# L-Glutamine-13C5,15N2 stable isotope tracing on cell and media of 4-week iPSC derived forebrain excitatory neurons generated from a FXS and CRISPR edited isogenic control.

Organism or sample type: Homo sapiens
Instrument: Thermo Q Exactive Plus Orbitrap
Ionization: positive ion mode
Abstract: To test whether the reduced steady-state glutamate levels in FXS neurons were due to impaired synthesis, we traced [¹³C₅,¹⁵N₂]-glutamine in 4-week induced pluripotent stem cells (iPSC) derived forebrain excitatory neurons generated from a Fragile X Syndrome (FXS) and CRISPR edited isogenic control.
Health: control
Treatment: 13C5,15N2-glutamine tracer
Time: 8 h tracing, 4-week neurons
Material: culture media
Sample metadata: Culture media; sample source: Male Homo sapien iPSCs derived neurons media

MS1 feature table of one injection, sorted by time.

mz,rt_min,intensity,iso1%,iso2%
162.103,16.20,4.1e4,-,-
112.040,16.20,3.8e4,-,-
150.027,16.23,6.3e4,-,-
198.149,16.23,5.0e4,-,-
389.345,16.23,4.9e4,-,-
139.075,16.23,4.7e4,-,-
184.108,16.23,4.3e4,-,-
96.064,16.23,3.2e4,-,-
162.113,16.25,5.3e4,-,-
112.062,16.25,4.8e4,-,-
82.014,16.25,4.2e4,-,-
322.880,16.25,3.5e4,-,-
133.105,16.25,3.5e4,-,-
191.093,16.28,5.6e4,-,-
362.898,16.28,5.6e4,-,-
374.857,16.28,4.7e4,-,-
173.137,16.28,4.1e4,-,-
186.912,16.30,2.6e5,-,-
226.904,16.30,2.2e5,-,-
292.908,16.30,1.7e5,-,-
290.884,16.30,1.4e5,-,-
268.893,16.30,7.3e4,-,-
184.920,16.30,7.3e4,-,-
398.873,16.30,7.2e4,-,-
308.886,16.30,6.9e4,-,-
356.856,16.30,5.6e4,-,-
192.102,16.30,4.9e4,-,-
114.105,16.30,4.7e4,-,-
226.937,16.32,2.1e5,-,-
266.897,16.32,1.7e5,-,-
332.901,16.32,7.2e4,-,-
211.097,16.32,6.1e4,-,-
165.077,16.32,5.4e4,-,-
132.089,16.32,5.1e4,-,-
242.914,16.32,4.5e4,-,-
209.165,16.37,5.2e4,-,-
290.269,16.37,4.2e4,-,-
73.085,16.40,5.4e5,-,-
